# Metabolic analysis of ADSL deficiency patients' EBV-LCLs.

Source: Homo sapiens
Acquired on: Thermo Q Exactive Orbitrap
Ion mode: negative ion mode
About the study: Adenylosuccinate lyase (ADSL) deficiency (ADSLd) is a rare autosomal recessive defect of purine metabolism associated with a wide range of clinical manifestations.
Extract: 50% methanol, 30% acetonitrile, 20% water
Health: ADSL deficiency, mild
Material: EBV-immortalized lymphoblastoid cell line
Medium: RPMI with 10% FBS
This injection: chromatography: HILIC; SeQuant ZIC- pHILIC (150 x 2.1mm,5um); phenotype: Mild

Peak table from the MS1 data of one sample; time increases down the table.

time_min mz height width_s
12.56 94.992 6.0e4 8
12.56 139.007 5.8e4 24
12.56 95.976 5.5e4 28
12.56 126.056 5.5e4 9
12.56 167.036 5.0e4 16
12.58 289.116 5.8e5 10
12.58 194.900 3.7e5 39
12.58 96.980 2.5e5 19
12.58 98.956 2.4e5 30
12.58 125.900 1.9e5 33
12.58 118.918 8.5e4 11
12.58 135.945 8.2e4 10
12.58 268.740 5.2e4 10
12.58 222.765 5.1e4 16
12.60 175.036 6.1e5 9
12.60 132.030 3.5e5 9
12.60 273.013 6.9e4 14
12.60 194.976 6.0e4 18
12.60 679.807 5.3e4 9
12.60 197.082 5.0e4 9
12.60 87.020 4.9e4 20
12.60 691.778 4.8e4 5
12.62 96.973 4.4e5 35
12.62 178.884 3.8e5 38
12.62 654.764 6.7e4 9
12.62 215.002 5.9e4 15
12.62 460.029 5.4e4 6
12.64 98.025 4.8e5 15
12.64 532.842 3.2e5 44
12.64 145.123 1.5e5 249
12.64 198.992 1.1e5 22
12.64 196.098 8.1e4 44
12.64 110.000 6.1e4 38
12.66 362.051 5.6e5 11
12.66 434.865 2.8e5 59
12.66 554.824 1.8e5 32
12.66 319.044 1.0e5 20
12.66 149.061 6.7e4 13
12.68 101.024 5.5e5 59
12.68 129.056 4.6e5 199
